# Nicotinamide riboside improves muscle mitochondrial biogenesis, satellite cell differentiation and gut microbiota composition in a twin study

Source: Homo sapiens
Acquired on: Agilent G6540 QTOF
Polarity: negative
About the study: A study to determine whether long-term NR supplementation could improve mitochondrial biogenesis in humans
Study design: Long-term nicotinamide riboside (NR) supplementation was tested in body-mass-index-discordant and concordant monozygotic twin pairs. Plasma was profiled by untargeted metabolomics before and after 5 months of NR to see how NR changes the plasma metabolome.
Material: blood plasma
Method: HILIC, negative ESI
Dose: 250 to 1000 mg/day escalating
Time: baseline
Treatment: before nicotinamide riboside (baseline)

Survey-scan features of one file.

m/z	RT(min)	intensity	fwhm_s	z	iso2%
338.994	0.64	1.6e3	45	-	-
878.589	0.65	6.0e3	2	-	-
838.593	0.65	5.8e3	2	-	-
812.576	0.65	4.0e3	2	-	-
516.998	0.65	2.1e3	35	-	-
274.993	0.65	1.9e3	8	-	-
448.996	0.65	1.9e3	15	-	-
850.559	0.66	1.9e4	2	1	-
852.572	0.66	1.4e4	2	1	-
854.588	0.66	1.4e4	2	1	24
350.992	0.66	2.7e3	25	-	-
400.996	0.66	2.5e3	9	-	-
368.991	0.66	2.4e3	15	-	-
414.993	0.66	1.9e3	20	-	-
494.995	0.66	1.9e3	17	-	-
438.993	0.66	1.9e3	13	-	-
520.995	0.66	1.9e3	21	-	-
480.995	0.66	1.8e3	24	-	-
442.992	0.66	1.8e3	43	-	-
366.995	0.66	1.6e3	21	-	-
695.000	0.66	1.6e3	6	-	-
826.560	0.67	3.3e4	2	1	-
828.573	0.67	2.0e4	3	1	-
830.591	0.67	1.9e4	2	1	18
824.544	0.67	4.2e3	2	-	-
340.997	0.67	2.5e3	9	-	-
374.991	0.67	2.5e3	32	-	-
334.996	0.67	2.4e3	8	-	-
426.992	0.67	1.8e3	7	-	-
272.995	0.67	1.7e3	10	-	-
578.997	0.67	1.7e3	15	-	-
582.998	0.67	1.7e3	37	-	-
286.992	0.67	1.7e3	7	-	-
430.997	0.67	1.6e3	11	-	-
423.003	0.68	2.7e3	10	-	-
383.153	0.68	2.7e3	2	-	-
262.993	0.68	1.8e3	14	-	-
280.987	0.68	1.8e3	13	-	-
402.992	0.68	1.7e3	6	-	-
348.997	0.68	1.7e3	11	-	-
460.997	0.68	1.7e3	30	-	-
802.561	0.69	6.5e4	2	1	-
776.543	0.69	3.4e3	2	-	-
800.543	0.69	2.7e3	2	-	-
334.990	0.69	1.9e3	12	-	-
679.000	0.69	1.8e3	19	-	-
424.991	0.69	1.7e3	18	-	-
748.527	0.70	3.4e3	2	-	-
434.997	0.70	2.0e3	20	-	-
312.991	0.70	2.0e3	12	-	-
388.991	0.70	1.8e3	9	-	-
500.995	0.70	1.7e3	11	-	-
488.995	0.72	1.8e3	64	-	-
454.999	0.72	1.7e3	13	-	-
464.999	0.73	2.0e3	19	-	-
180.879	0.73	2.0e3	6	-	-
178.881	0.74	3.5e3	8	-	-
103.040	0.77	4.9e3	2	-	-
117.056	0.80	4.6e3	2	-	-
504.995	0.82	1.7e3	7	-	-
350.996	0.88	1.9e3	9	-	-
500.995	0.89	1.8e3	13	-	-
385.170	0.90	2.4e3	4	-	-
129.056	0.92	2.9e4	4	1	-
831.621	0.94	4.2e3	2	1	-
829.605	0.94	1.7e3	2	-	-
747.565	0.95	6.8e3	8	1	-
745.550	0.95	3.3e3	7	1	-
815.554	0.95	1.7e3	3	1	-
400.992	0.96	1.7e3	11	-	-
762.539	0.97	3.9e3	4	1	-
61.989	0.97	2.0e3	3	-	-
764.555	0.98	9.2e3	4	1	13
736.524	0.98	2.6e3	3	1	-
790.570	0.98	1.7e3	2	-	-
318.988	1.02	2.4e3	31	-	-
302.990	1.02	2.4e3	21	-	-
262.993	1.02	1.9e3	47	-	-
346.993	1.02	1.7e3	21	-	-
362.992	1.02	1.7e3	16	-	-
112.986	1.03	7.9e4	4	1	-
103.040	1.03	2.9e4	3	-	-
68.996	1.03	1.4e4	4	-	-
129.056	1.03	5.9e3	3	-	-
144.992	1.03	4.5e3	5	-	-
162.983	1.03	4.3e3	5	-	-
719.534	1.03	4.1e3	3	1	-
341.000	1.03	3.0e3	6	-	-
130.993	1.03	2.9e3	4	-	-
444.991	1.03	2.6e3	8	-	-
218.988	1.03	2.5e3	6	-	-
384.994	1.03	2.5e3	10	-	-
268.988	1.03	2.4e3	23	-	-
477.162	1.03	2.4e3	3	-	-
334.996	1.03	2.3e3	7	-	-
302.994	1.03	2.2e3	7	-	-
531.000	1.03	2.1e3	4	-	-
478.996	1.03	2.1e3	7	-	-
316.996	1.03	2.0e3	9	-	-
314.992	1.03	2.0e3	27	-	-
